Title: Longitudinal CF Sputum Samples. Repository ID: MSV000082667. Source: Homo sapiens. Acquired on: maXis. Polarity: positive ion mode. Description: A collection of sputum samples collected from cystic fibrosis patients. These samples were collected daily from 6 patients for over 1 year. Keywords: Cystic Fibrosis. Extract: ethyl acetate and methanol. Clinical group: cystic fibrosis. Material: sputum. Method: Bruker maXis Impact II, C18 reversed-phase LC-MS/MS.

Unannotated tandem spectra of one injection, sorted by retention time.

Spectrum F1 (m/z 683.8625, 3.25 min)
peak_mz	86.1053	129.1030	200.0992	215.1401	229.1583	230.1111	233.1456	244.0973	279.0971	313.1862	370.1876	383.1818	387.2304	451.2228	458.2505	483.2201	484.2321	499.3157	522.1779	563.8423	567.7861	580.2730	618.3289	635.3600	653.2858	669.2400	673.3462	674.3749	674.8528	675.3470	675.3793	680.7933	681.0443	681.3546	682.3360	683.8633
Intensity	0.044	0.085	0.034	0.040	0.115	0.057	0.041	0.040	0.043	0.038	0.048	0.042	0.057	0.039	0.040	0.077	0.041	0.035	0.096	0.041	0.042	0.042	0.039	0.046	0.035	0.040	0.063	0.115	0.053	0.042	0.040	0.041	0.048	0.068	0.084	1.000

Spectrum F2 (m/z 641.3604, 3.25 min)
peak_mz	136.0777	150.0610	153.1001	189.1221	200.1365	212.1018	212.1370	215.1394	216.1398	223.1071	226.1176	226.1564	227.1160	228.1335	243.1315	269.1634	297.1540	298.1552	312.1784	313.1456	340.1951	356.1446	368.1948	382.2031	383.2116	386.2101	400.2291	414.2361	415.2437	442.2618	455.2590	464.2409	493.2013	530.2707	564.2294	625.3210
Intensity	0.091	0.085	0.082	0.123	0.105	0.083	0.095	0.448	0.094	0.087	0.398	0.108	0.104	0.098	0.093	0.137	0.281	0.129	0.093	0.090	0.083	0.087	0.095	0.190	0.086	0.090	0.090	1.000	0.138	0.092	0.092	0.087	0.169	0.092	0.115	0.116

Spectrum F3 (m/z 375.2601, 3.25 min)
peak_mz	86.1002	110.0746	116.1113	120.0822	129.0701	129.1010	130.0393	132.1053	133.1047	136.0795	155.0825	158.1200	171.0776	183.1515	186.1476	186.1869	197.1293	198.1382	201.1264	211.0798	215.1401	216.1484	217.0689	225.1197	229.1190	229.1533	231.1201	243.1291	246.9966	251.1048	263.1396	269.1301	288.1982	292.1524	329.1729	358.1806
Intensity	0.354	0.134	0.106	0.265	0.153	0.114	0.099	0.108	0.120	0.126	0.116	0.346	0.122	0.186	0.121	0.113	0.619	0.118	0.181	0.139	1.000	0.103	0.185	0.103	0.119	0.117	0.099	0.160	0.099	0.121	0.166	0.120	0.242	0.116	0.153	0.120

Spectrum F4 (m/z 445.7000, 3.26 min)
peak_mz	86.0992	110.0742	120.0839	121.0853	129.1033	132.0825	132.1007	136.0768	159.0930	165.0571	170.0635	173.1296	182.0845	187.1076	187.1446	188.0729	201.0859	201.1234	202.0824	215.1027	215.1388	216.1436	229.1208	229.1562	231.1711	239.1114	243.1327	244.1336	245.1868	275.1253	324.1448	332.6537	404.1682	416.1810	443.1946	444.1756
Intensity	0.250	0.397	1.000	0.123	0.149	0.233	0.106	0.633	0.753	0.200	0.115	0.146	0.319	0.195	0.179	0.167	0.107	0.323	0.142	0.144	0.246	0.110	0.153	0.205	0.112	0.241	0.253	0.113	0.156	0.275	0.441	0.120	0.142	0.168	0.107	0.116

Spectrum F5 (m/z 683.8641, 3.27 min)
peak_mz	129.1032	215.1380	217.1184	229.1570	230.1156	230.1385	264.1052	267.1132	274.1027	286.1752	287.1403	306.1481	340.1868	362.1958	369.1741	442.2515	470.3000	483.2174	484.2425	522.1810	523.2784	536.3528	563.8370	618.3168	626.3159	665.3701	668.3849	674.3756	675.3625	676.3254	679.3832	680.8565	681.2831	681.3953	681.8506	683.8619
Intensity	0.058	0.027	0.042	0.048	0.041	0.033	0.030	0.030	0.026	0.032	0.027	0.032	0.034	0.038	0.065	0.028	0.041	0.051	0.033	0.028	0.029	0.030	0.035	0.029	0.031	0.036	0.030	0.102	0.082	0.039	0.026	0.040	0.026	0.026	0.039	1.000

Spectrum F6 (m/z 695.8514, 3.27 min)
peak_mz	102.0573	155.0820	199.0770	215.1407	216.1048	244.0913	271.1760	354.6732	357.1761	358.1859	392.2248	401.1673	471.2617	493.2126	497.2342	514.2540	515.2570	574.3125	574.7995	596.3026	613.3334	614.3290	663.3182	667.3383	674.3471	674.8526	678.3406	678.8245	684.3583	685.3911	687.3387	687.8412	692.3660	693.3903	694.3468	695.8492
Intensity	0.098	0.070	0.103	0.261	0.098	0.511	0.084	0.089	0.302	0.194	0.087	0.077	0.095	0.089	0.184	0.235	0.186	0.160	0.091	0.143	0.186	0.119	0.071	0.080	0.364	0.090	0.076	0.091	0.157	0.075	0.090	0.084	0.127	0.080	0.078	1.000

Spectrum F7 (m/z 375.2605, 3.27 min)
peak_mz	86.1010	98.1006	110.0750	116.1097	120.0859	129.0658	129.1017	132.1053	155.0943	157.1104	158.1180	158.1478	159.0905	170.1163	171.0773	175.1196	185.1712	187.1466	197.1292	198.1346	215.1395	216.1006	216.1396	217.0647	223.1586	224.1543	225.1271	225.1688	233.0844	245.1851	270.1897	285.1608	288.2067	329.1497	339.6950	368.2241
Intensity	0.126	0.169	0.155	0.265	0.239	0.122	0.101	0.174	0.095	0.082	0.337	0.071	0.110	0.069	0.084	0.072	0.066	0.061	0.439	0.103	1.000	0.077	0.119	0.120	0.066	0.076	0.104	0.083	0.091	0.103	0.142	0.078	0.137	0.070	0.062	0.070

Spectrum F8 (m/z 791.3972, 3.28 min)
peak_mz	129.1037	157.1006	173.0934	185.0931	201.1082	215.1389	229.1147	230.1170	233.0919	240.1414	251.1063	256.1291	268.1298	286.1417	286.1799	303.1352	332.1797	338.1335	367.1622	399.1720	400.1891	417.1844	435.1891	436.1946	437.1884	454.2630	506.2256	507.2302	615.3514	619.3110	624.3342	642.3527	643.3682	659.3313	789.4346	791.3908
Intensity	0.050	0.071	0.135	0.055	0.042	0.087	0.041	0.048	0.078	0.038	0.099	0.099	0.053	0.061	0.225	0.040	0.041	0.086	0.040	0.045	0.053	0.051	1.000	0.228	0.062	0.040	0.265	0.075	0.038	0.039	0.056	0.048	0.048	0.039	0.043	0.381

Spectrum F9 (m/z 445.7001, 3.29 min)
peak_mz	86.0996	110.0741	120.0831	129.1048	132.0836	136.0785	159.0934	165.0554	170.0590	173.0932	173.1331	182.0814	187.1077	188.0717	195.0888	201.0856	201.1247	202.0841	215.1047	215.1396	221.1296	229.1174	229.1536	231.1720	235.1095	239.1122	243.1352	245.1849	259.1168	269.1606	275.1250	314.1373	324.1448	341.1666	416.1778	444.1822
Intensity	0.328	0.528	1.000	0.220	0.195	0.457	0.885	0.231	0.200	0.170	0.164	0.229	0.223	0.136	0.154	0.136	0.423	0.197	0.135	0.236	0.194	0.197	0.148	0.146	0.176	0.281	0.168	0.184	0.148	0.213	0.297	0.132	0.461	0.134	0.159	0.133

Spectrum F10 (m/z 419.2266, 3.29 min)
peak_mz	84.0489	84.0864	86.0995	88.0410	102.0602	110.0744	115.0959	120.0827	124.0910	126.0895	129.1048	130.0876	136.0777	143.1196	150.0594	155.0832	157.1320	171.1144	181.1056	183.1490	185.1025	187.1470	196.1096	201.0855	201.1268	218.1511	224.1868	234.1284	243.1324	256.1288	266.1160	284.1250	285.1317	300.1570	369.2049	397.2016
Intensity	0.160	0.368	0.705	0.162	0.440	0.348	0.191	0.531	0.169	0.198	0.706	0.270	0.155	0.553	0.473	0.486	0.239	0.266	0.168	0.235	0.211	0.734	0.225	0.235	0.269	0.277	0.169	0.183	0.198	0.404	0.177	1.000	0.301	0.191	0.159	0.251

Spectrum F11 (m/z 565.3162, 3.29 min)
peak_mz	86.1022	102.0568	120.0811	129.1037	157.1114	166.0624	182.0810	187.1093	215.1414	227.1743	229.1243	230.1615	240.0968	243.1424	251.0976	280.1357	284.1468	302.1319	333.1558	336.1129	385.2280	449.2563	460.2334	492.2612	514.7899	515.8007	520.2476	522.3068	534.3171	535.3143	544.4552	548.2688	556.8085	562.3256	563.3351	565.3203
Intensity	0.049	0.039	0.051	0.039	0.042	0.032	0.044	0.035	0.049	0.038	0.030	0.041	0.031	0.030	0.042	0.039	0.031	0.041	0.031	0.033	0.060	0.045	0.040	0.033	0.038	0.060	0.038	0.032	0.036	0.030	0.030	0.034	0.037	0.062	0.105	1.000

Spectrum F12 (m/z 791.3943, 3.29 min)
peak_mz	86.1034	136.0762	144.0857	215.0996	216.1029	243.1388	261.1223	268.1305	272.1792	286.1749	304.1051	315.1593	340.1988	344.1422	357.2036	374.1433	384.2023	390.1313	417.7346	420.1655	435.1889	436.1894	454.2737	465.2504	498.1970	506.2180	539.8146	565.8127	606.2855	639.3282	661.2825	673.2842	788.3648	788.4341	789.3051	791.3923
Intensity	0.142	0.105	0.095	0.098	0.107	0.121	0.088	0.089	0.103	0.359	0.093	0.110	0.122	0.101	0.117	0.096	0.091	0.087	0.106	0.088	1.000	0.187	0.088	0.100	0.110	0.141	0.085	0.163	0.097	0.088	0.107	0.089	0.133	0.086	0.085	0.239

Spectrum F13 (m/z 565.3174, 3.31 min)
peak_mz	86.1019	120.0847	132.1027	136.0791	159.0777	165.0560	187.1436	199.1132	201.1232	202.1214	203.1071	215.1360	217.1318	229.1235	229.1533	243.1331	253.1170	301.1121	313.1442	314.2074	385.2223	387.2163	413.2610	440.7466	449.2471	449.7496	514.8014	515.2894	525.8088	534.3126	534.8118	535.3198	556.8049	557.3063	563.3213	565.3168
Intensity	0.023	0.040	0.022	0.053	0.019	0.023	0.037	0.019	0.042	0.025	0.018	0.018	0.020	0.022	0.064	0.020	0.022	0.021	0.020	0.019	0.045	0.020	0.019	0.019	0.082	0.034	0.036	0.027	0.021	0.052	0.033	0.024	0.029	0.020	0.030	1.000

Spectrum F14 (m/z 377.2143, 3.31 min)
peak_mz	86.1013	110.0755	116.1113	120.0827	129.0709	129.1023	136.0819	142.0889	155.0806	158.1194	159.0939	172.1054	183.1231	183.1541	186.0903	187.1055	197.1095	201.1238	215.1398	217.1422	221.1021	223.1564	225.1630	226.1708	227.1086	242.2084	253.1686	263.1356	270.1923	296.2072	312.1256	313.2346	314.2401	328.2084	329.1656	368.1873
Intensity	0.177	0.250	0.267	0.260	0.239	0.188	0.142	0.175	0.156	1.000	0.145	0.196	0.179	0.233	0.177	0.214	0.277	0.232	0.239	0.154	0.209	0.143	0.233	0.212	0.150	0.155	0.143	0.272	0.424	0.284	0.357	0.436	0.147	0.196	0.252	0.239

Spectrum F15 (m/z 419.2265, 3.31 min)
peak_mz	86.1019	98.1002	110.0756	111.0760	120.0839	124.0891	129.0670	129.1043	130.1093	139.0567	139.0898	142.1250	143.1199	146.0634	150.0576	155.0825	159.1111	166.0877	171.1101	173.0941	175.0932	181.0626	183.1492	187.0726	187.1471	211.1183	226.0826	235.1188	253.1216	272.1534	283.1438	284.1193	308.1300	340.1978	355.2745	397.2022
Intensity	0.571	0.116	0.188	0.151	0.643	0.462	0.155	0.600	0.123	0.130	0.172	0.118	1.000	0.151	0.242	0.467	0.159	0.227	0.120	0.181	0.131	0.172	0.153	0.201	0.520	0.130	0.145	0.219	0.134	0.183	0.164	0.350	0.162	0.125	0.137	0.227

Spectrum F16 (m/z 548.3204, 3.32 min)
peak_mz	84.0478	120.0794	129.1053	132.1056	137.0798	166.0831	173.0935	173.1302	187.1468	197.1304	199.1828	201.1235	215.1358	226.1520	229.1163	229.1505	231.1009	243.1318	244.1677	263.1397	264.1386	268.1643	281.1539	283.1407	286.1364	302.1341	314.2075	325.1842	328.2249	348.1784	358.2109	415.2214	416.2102	545.3125	546.3141	548.3151
Intensity	0.218	0.188	0.247	0.179	0.170	0.165	0.426	0.203	0.275	0.162	0.815	0.514	0.458	0.234	0.183	0.164	0.252	0.327	0.312	0.464	0.203	0.163	0.197	0.203	0.188	1.000	0.218	0.170	0.188	0.228	0.282	0.207	0.181	0.181	0.378	0.194

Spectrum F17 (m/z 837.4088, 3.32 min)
peak_mz	172.0697	226.1145	229.1602	244.0936	301.1175	323.1639	329.1819	344.1223	345.2061	357.1788	369.1834	424.1409	441.1736	445.2383	452.2342	458.1971	497.2358	515.2482	573.2968	589.3156	606.2488	607.2384	623.2681	624.3062	629.3074	637.2896	655.3011	656.2970	672.3264	673.3399	794.3950	820.3791	820.4171	821.3905	822.3759	837.4084
Intensity	0.069	0.074	0.063	0.117	0.123	0.066	0.069	0.065	0.066	0.074	0.074	0.064	0.150	0.071	0.073	0.079	0.088	0.155	0.083	0.071	0.174	0.072	0.140	0.078	0.086	0.120	0.113	0.095	0.143	0.141	0.294	0.168	0.135	0.145	0.070	1.000

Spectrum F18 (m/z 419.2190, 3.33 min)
peak_mz	84.0863	86.1005	102.0590	113.0731	114.0572	120.0841	124.0902	129.1046	136.0769	141.1023	143.1186	144.0788	150.0594	155.0841	156.0780	166.0878	170.0605	171.1152	172.0717	186.1256	187.1106	187.1436	199.1871	201.1238	215.1392	225.1615	229.1197	249.1262	270.1831	283.1384	284.1225	301.1125	307.6757	340.1922	355.2833	413.2463
Intensity	0.146	0.386	0.218	0.110	0.200	0.530	0.115	0.502	0.166	0.110	1.000	0.173	0.425	0.234	0.246	0.270	0.113	0.370	0.177	0.203	0.147	0.682	0.117	0.110	0.356	0.149	0.151	0.451	0.184	0.108	0.206	0.109	0.119	0.141	0.132	0.115

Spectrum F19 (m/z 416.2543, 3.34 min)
peak_mz	86.1009	110.0747	113.0728	120.0832	127.0532	129.1037	136.0740	143.1194	150.0594	156.0775	166.0844	171.1139	172.0754	173.0530	183.1490	185.1309	185.1653	187.1066	187.1438	197.1269	199.1823	200.1356	201.1231	215.1363	225.1596	226.1189	227.1745	231.1196	249.1277	270.1819	303.1466	355.2755	366.2432	376.2108	383.2761	384.2770
Intensity	0.303	0.286	0.195	0.375	0.158	0.525	0.151	0.815	0.421	1.000	0.216	0.537	0.388	0.148	0.160	0.157	0.246	0.203	0.420	0.148	0.161	0.174	0.524	0.349	0.157	0.185	0.204	0.156	0.321	0.269	0.176	0.368	0.189	0.212	0.772	0.246

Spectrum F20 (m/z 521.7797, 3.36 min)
peak_mz	120.0824	129.1008	136.0785	137.0820	157.1338	183.1142	185.1295	201.1246	213.1590	215.1412	229.1154	229.1554	243.1328	244.0890	251.1069	261.0877	261.1201	263.1403	279.1280	281.1371	317.1860	331.1804	350.1673	356.1756	363.1638	373.1912	380.7172	392.1428	398.7152	412.7176	413.2370	440.2488	440.7532	462.2489	491.2663	521.7811
Intensity	0.423	0.259	1.000	0.202	0.247	0.216	0.216	0.283	0.327	0.285	0.267	0.235	0.249	0.186	0.195	0.240	0.272	0.278	0.237	0.249	0.361	0.315	0.214	0.208	0.262	0.230	0.185	0.197	0.375	0.320	0.213	0.413	0.242	0.251	0.239	0.407

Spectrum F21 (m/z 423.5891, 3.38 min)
peak_mz	84.0835	86.0998	102.0579	110.0747	120.0838	129.1046	136.0766	173.0949	186.1254	187.1263	196.1113	197.1624	199.1076	201.0906	207.1138	211.1460	215.1381	227.1041	227.1332	266.1127	267.1801	268.1638	268.1852	281.1988	282.1635	283.1411	285.1925	299.2082	300.1830	340.1802	369.2480	370.2798	396.2251	398.2740	399.2811	413.2480
Intensity	0.199	0.163	0.129	0.176	0.377	1.000	0.213	0.310	0.761	0.116	0.172	0.125	0.100	0.170	0.164	0.155	0.116	0.174	0.105	0.136	0.308	0.161	0.117	0.131	0.143	0.382	0.458	0.123	0.114	0.102	0.106	0.192	0.171	0.421	0.168	0.331

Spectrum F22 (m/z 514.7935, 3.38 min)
peak_mz	102.0586	116.0731	118.0887	120.0829	132.1057	173.1414	201.1253	215.1365	216.1384	223.1563	229.1151	229.1592	243.1305	247.1255	267.1122	268.1596	272.1793	284.1892	286.1740	344.1886	368.1889	369.1777	385.2258	392.2161	397.2129	399.2220	408.6657	435.2187	449.7385	457.2013	458.2491	458.7573	459.2549	512.2613	513.2792	514.7952
Intensity	0.057	0.061	0.112	0.089	0.063	0.063	0.103	0.146	0.086	0.054	0.093	0.126	0.088	0.061	0.062	0.075	0.060	0.060	0.135	0.057	0.064	0.056	0.146	0.055	0.054	0.062	0.061	0.062	0.077	0.082	0.260	0.090	0.055	0.071	0.054	1.000

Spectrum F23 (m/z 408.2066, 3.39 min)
peak_mz	86.1020	110.0726	115.0887	120.0832	129.1042	136.0778	137.0785	138.1344	143.1186	157.1335	166.0867	183.1147	187.1439	194.0611	201.1269	215.1375	226.1197	229.1147	229.1502	240.1317	243.1328	246.1887	249.1239	254.1625	258.1545	260.2017	263.1468	265.0997	283.1661	293.0987	307.1678	324.1557	367.1367	397.2460	400.1566	402.2138
Intensity	0.119	0.146	0.095	0.215	0.091	0.196	0.063	0.064	0.091	0.101	0.102	0.077	0.082	0.086	0.101	0.147	0.114	0.092	0.061	0.129	0.057	0.093	0.095	0.068	0.066	0.070	0.058	1.000	0.063	0.077	0.075	0.077	0.204	0.058	0.057	0.064

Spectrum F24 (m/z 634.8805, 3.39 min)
peak_mz	86.1016	101.0752	129.1048	136.0768	186.1261	187.1108	201.1256	215.1378	228.1315	229.1209	242.1472	243.1113	246.1438	267.1829	280.1333	285.1913	299.2137	300.1595	306.1411	341.2193	342.2000	357.1732	370.2770	389.1279	390.1754	398.2741	408.1856	445.2072	449.2379	471.2250	472.2035	542.2977	619.2730	632.3404	633.3394	634.8820
Intensity	0.088	0.094	0.118	0.088	0.298	0.113	0.164	0.146	0.073	0.123	0.130	0.112	0.082	0.126	0.105	0.211	0.078	0.088	0.119	0.081	0.131	0.162	0.138	0.100	0.100	0.203	0.143	0.098	0.092	0.088	0.141	0.072	0.133	0.151	0.129	1.000

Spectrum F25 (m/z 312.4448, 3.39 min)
peak_mz	86.0992	102.0574	110.0751	112.0904	120.0851	127.0889	129.1040	130.1087	138.1266	155.0833	156.0783	157.1096	158.0938	159.0776	176.1231	182.1676	183.1483	185.0920	187.0740	200.1434	211.1433	215.1362	225.1714	231.1268	242.1974	243.1327	243.2002	252.1811	269.2077	270.1921	271.1978	272.1594	284.1246	285.1281	296.2287	300.1516
Intensity	0.084	0.185	0.615	0.342	0.103	0.145	0.263	0.116	0.143	0.358	1.000	0.476	0.071	0.228	0.100	0.120	0.340	0.078	0.260	0.088	0.099	0.136	0.382	0.068	0.510	0.075	0.143	0.118	0.267	0.668	0.122	0.095	0.252	0.066	0.068	0.324

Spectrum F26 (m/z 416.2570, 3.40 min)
peak_mz	84.0863	86.1004	110.0738	112.0873	129.1041	143.1181	155.0834	156.0791	157.0818	157.1098	166.0908	183.1477	187.0709	200.1409	201.1245	225.1710	229.1536	231.1246	242.2004	253.1661	256.1307	269.2087	270.1924	271.1927	284.1215	284.1745	300.1581	355.2053	355.2803	356.2782	365.2654	376.2041	382.2871	383.2754	384.2756	397.2060
Intensity	0.062	0.239	0.251	0.095	0.580	0.099	0.140	0.688	0.077	0.170	0.079	0.117	0.151	0.315	0.143	0.221	0.069	0.136	0.222	0.080	0.103	0.109	0.398	0.062	0.404	0.071	0.125	0.144	0.668	0.195	0.061	0.096	0.116	1.000	0.231	0.076

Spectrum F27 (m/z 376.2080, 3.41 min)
peak_mz	83.0530	84.0498	84.0838	86.1008	98.0995	113.0599	113.0716	116.0717	116.1067	120.0846	129.1047	132.1036	141.0642	157.1248	158.1185	159.0941	159.1224	164.0394	183.1561	197.1294	215.1388	216.1418	223.1183	226.1282	229.1556	235.0766	235.1099	243.1340	245.1808	251.1513	253.1018	258.0686	263.1408	270.1576	296.2126	299.1552
Intensity	0.239	0.118	0.202	0.323	0.091	0.118	0.138	0.261	0.272	0.183	0.136	0.169	0.096	0.090	0.905	0.158	0.220	0.125	0.092	0.672	1.000	0.222	0.112	0.106	0.264	0.106	0.120	0.249	0.176	0.103	0.095	0.110	0.176	0.107	0.127	0.135

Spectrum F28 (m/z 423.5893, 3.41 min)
peak_mz	104.0541	120.0827	129.1041	130.1018	136.0780	143.1228	159.0939	161.0740	166.0880	169.1367	173.1301	183.1185	183.1499	185.0913	186.1230	189.0700	201.1239	215.1197	227.1017	233.2209	235.1200	247.1042	263.1389	267.1797	279.1323	282.1504	283.1390	299.2075	300.1526	302.1342	311.1667	324.1862	394.1749	398.2756	413.2501	414.2470
Intensity	0.112	0.522	1.000	0.184	0.187	0.115	0.114	0.266	0.161	0.134	0.122	0.129	0.173	0.122	0.506	0.121	0.116	0.115	0.207	0.121	0.132	0.126	0.192	0.410	0.407	0.119	0.305	0.125	0.143	0.185	0.127	0.118	0.130	0.474	0.170	0.121

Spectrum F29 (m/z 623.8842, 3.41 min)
peak_mz	120.0840	136.0784	156.0783	157.0768	197.1303	213.0916	215.1422	229.1196	234.1701	242.1830	261.0911	261.1558	274.1125	286.1391	357.1666	358.1631	362.1760	373.1799	398.2162	467.9230	470.7794	473.2724	476.6825	490.2380	504.2486	558.5736	605.3146	606.2814	606.3419	619.7770	620.3678	621.3168	621.6404	622.0297	622.3168	623.8815
Intensity	0.029	0.039	0.157	0.036	0.030	0.035	0.044	0.045	0.031	0.034	0.044	0.060	0.030	0.043	0.030	0.047	0.053	0.031	0.047	0.031	0.039	0.034	0.028	0.039	0.034	0.030	0.034	0.039	0.028	0.029	0.030	0.079	0.031	0.747	0.124	1.000

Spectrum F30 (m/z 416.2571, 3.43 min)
peak_mz	86.1004	110.0737	112.0905	120.0818	127.0917	129.1051	143.1187	155.0835	156.0776	157.1090	173.1281	183.1138	183.1501	185.1293	187.0715	200.1401	201.1276	215.1367	225.1721	229.1166	231.1225	242.1986	253.1674	270.1928	284.1236	284.1697	300.1523	355.2140	355.2796	356.2826	366.2474	376.2079	382.2944	383.2769	384.2788	397.2059
Intensity	0.181	0.375	0.139	0.123	0.116	0.403	0.157	0.258	0.701	0.159	0.080	0.096	0.100	0.119	0.168	0.382	0.121	0.095	0.195	0.099	0.176	0.387	0.124	0.310	0.414	0.186	0.133	0.109	1.000	0.199	0.131	0.114	0.103	0.728	0.264	0.090

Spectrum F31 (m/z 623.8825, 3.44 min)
peak_mz	156.0787	185.1769	186.1432	201.1302	213.1234	229.1561	234.1802	244.0928	247.0688	249.1258	261.1573	263.1393	267.1283	284.1674	297.1507	312.1551	330.1961	340.1463	345.1814	348.1718	370.1774	390.2087	390.2511	391.2047	444.2254	458.2200	459.2070	504.2480	505.2307	592.2302	607.2643	621.3270	622.0261	622.2466	622.3348	623.8806
Intensity	0.214	0.073	0.068	0.078	0.061	0.112	0.073	0.127	0.075	0.056	0.139	0.120	0.066	0.069	0.064	0.127	0.062	0.062	0.092	0.080	0.070	0.140	0.073	0.071	0.073	0.083	0.073	0.094	0.082	0.059	0.062	0.141	1.000	0.079	0.131	0.701

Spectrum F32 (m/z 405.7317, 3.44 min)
peak_mz	86.1018	110.0737	112.0904	116.0718	120.0824	127.0926	128.1075	132.1042	136.0788	140.0817	142.1212	143.1213	157.1000	157.1354	158.0907	159.0897	165.0573	166.0932	173.1293	178.1348	185.0950	187.1434	201.1242	212.1419	227.0975	237.1356	243.1369	255.1629	272.0617	285.0938	285.1531	307.1647	333.1724	343.1865	378.1946	402.2320
Intensity	0.309	0.270	0.106	0.149	1.000	0.097	0.143	0.152	0.123	0.105	0.098	0.532	0.142	0.126	0.100	0.124	0.216	0.143	0.737	0.169	0.106	0.248	0.146	0.123	0.101	0.210	0.104	0.126	0.125	0.143	0.126	0.097	0.116	0.105	0.120	0.114

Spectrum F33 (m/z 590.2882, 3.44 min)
peak_mz	136.0774	182.0828	183.1470	193.0989	201.1232	214.1176	215.1375	229.1123	229.1549	235.1035	239.1035	240.1021	243.1335	246.0909	263.1367	293.1140	294.1509	330.1381	340.1638	346.1241	347.1381	350.1332	351.1456	357.1795	358.1762	392.2165	395.1964	421.2180	428.2446	439.2292	440.7318	456.2380	457.2502	471.7332	531.2022	587.3436
Intensity	0.903	0.805	0.197	0.330	0.255	0.141	0.602	0.165	0.834	0.146	1.000	0.281	0.309	0.176	0.157	0.387	0.170	0.154	0.339	0.255	0.161	0.233	0.149	0.543	0.262	0.242	0.137	0.232	0.134	0.678	0.148	0.163	0.300	0.139	0.145	0.170

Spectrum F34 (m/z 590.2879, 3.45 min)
peak_mz	136.0776	165.0574	182.0816	185.0882	186.1293	187.0712	193.1002	215.1396	217.0841	229.1214	229.1561	231.1006	239.1032	240.1033	241.0827	243.1334	246.0941	293.1146	304.1282	322.1505	325.1862	340.1641	346.1242	350.1349	357.1858	366.1711	368.1434	406.7194	421.2180	439.2284	440.2259	457.2479	458.1836	471.2424	587.3320	590.2845
Intensity	0.924	0.102	0.520	0.099	0.132	0.130	0.155	0.180	0.166	0.221	0.618	0.142	1.000	0.201	0.130	0.161	0.170	0.335	0.118	0.191	0.108	0.189	0.234	0.564	0.120	0.106	0.145	0.220	0.415	0.572	0.116	0.131	0.098	0.263	0.123	0.211

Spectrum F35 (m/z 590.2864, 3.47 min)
peak_mz	102.0575	136.0774	137.0809	165.0540	169.0606	182.0826	183.0840	193.0979	201.1234	211.1430	222.0880	229.1549	239.1042	240.1071	263.1370	265.1184	293.1128	322.1503	340.1606	346.1224	350.1326	368.1463	395.2016	406.7203	421.2182	422.2173	439.2295	440.2367	441.2375	471.2355	499.7517	500.2469	513.1918	531.2123	536.2817	590.2868
Intensity	0.126	0.865	0.074	0.111	0.066	0.742	0.113	0.311	0.086	0.088	0.068	0.074	1.000	0.147	0.090	0.083	0.203	0.163	0.251	0.125	0.360	0.153	0.068	0.109	0.385	0.115	0.572	0.171	0.073	0.108	0.086	0.074	0.074	0.068	0.068	0.103

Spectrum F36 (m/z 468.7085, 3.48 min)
peak_mz	84.0838	120.0824	129.1046	130.0674	132.0823	132.1023	136.0778	159.0933	169.1022	170.0608	171.0681	187.1068	190.0677	201.1216	202.0869	205.1007	215.1392	229.1569	231.0661	235.1151	237.1270	240.1338	241.1353	260.1935	261.1980	285.0834	333.0933	371.2219	382.1028	389.7245	400.1153	403.6521	417.1361	460.1941	460.6959	461.2062
Intensity	0.263	0.185	0.682	0.214	0.318	0.158	0.456	1.000	0.123	0.723	0.162	0.116	0.164	0.155	0.162	0.132	0.196	0.140	0.132	0.122	0.122	0.198	0.127	0.255	0.160	0.217	0.116	0.113	0.114	0.396	0.170	0.190	0.184	0.504	0.185	0.139

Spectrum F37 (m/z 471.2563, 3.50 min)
peak_mz	84.0842	104.0572	129.1046	130.0667	130.1077	132.0831	136.0752	159.0932	160.0969	170.0607	171.0676	190.0685	191.0706	201.1227	202.0871	215.1409	229.1212	231.0662	240.1350	242.1523	243.1314	243.1699	245.1856	257.0933	258.1431	260.1942	285.0865	305.0963	333.0868	389.2328	400.1152	401.1132	404.1538	460.1976	460.6951	461.1968
Intensity	0.115	0.113	0.440	0.206	0.094	0.266	0.113	1.000	0.179	0.788	0.141	0.375	0.148	0.111	0.115	0.183	0.136	0.093	0.368	0.090	0.091	0.214	0.093	0.127	0.107	0.324	0.168	0.091	0.160	0.079	0.137	0.084	0.089	0.434	0.134	0.126

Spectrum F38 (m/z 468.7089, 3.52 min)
peak_mz	84.0851	104.0561	120.0834	129.1044	130.0677	130.1077	132.0819	147.1163	159.0929	170.0614	171.0643	190.0678	215.1398	219.0817	229.1524	231.0633	240.1338	243.1722	258.1411	260.1965	261.0954	285.0857	302.1124	305.0931	312.0969	333.0932	362.1002	371.2325	382.1057	389.2361	400.1147	455.2503	460.1946	460.6979	461.1982	468.7052
Intensity	0.135	0.108	0.056	0.634	0.178	0.084	0.288	0.063	1.000	0.636	0.082	0.266	0.090	0.071	0.120	0.137	0.314	0.078	0.054	0.246	0.064	0.102	0.060	0.130	0.073	0.070	0.083	0.119	0.077	0.120	0.132	0.055	0.295	0.098	0.056	0.071

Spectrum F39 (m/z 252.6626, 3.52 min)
peak_mz	84.0845	85.0882	103.0574	120.0821	121.0914	123.0921	126.1290	128.0918	129.1038	129.1355	129.1691	130.0732	130.1080	142.0848	152.1467	165.0740	166.0880	166.1242	174.9806	181.1305	187.0324	197.1643	198.2111	214.2046	221.0607	224.1771	229.1483	236.0699	242.1786	250.1565
Intensity	0.471	0.097	0.301	1.000	0.142	0.056	0.072	0.044	0.946	0.055	0.049	0.077	0.086	0.064	0.220	0.097	0.145	0.050	0.083	0.133	0.060	0.333	0.063	0.047	0.078	0.234	0.064	0.044	0.052	0.046

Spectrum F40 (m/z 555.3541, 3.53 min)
peak_mz	86.1012	120.0818	129.1018	130.0884	147.1135	159.0930	165.0527	183.1151	203.1365	205.0927	213.0875	216.0993	217.0993	218.1504	227.1769	228.1381	229.1577	258.1449	263.1404	267.1136	276.1314	284.1228	295.1636	297.1542	298.1581	315.1686	325.1503	326.1575	342.2343	353.1844	371.2327	426.2354	496.3650	553.3297	553.7914	555.3531
Intensity	0.070	0.046	0.059	0.063	0.140	0.030	0.029	0.035	0.031	0.029	0.045	0.049	0.030	0.083	0.033	0.029	0.114	0.075	0.037	0.030	0.031	0.062	0.079	0.037	0.035	0.035	0.072	0.037	0.033	0.031	0.054	0.034	0.070	0.029	0.046	1.000
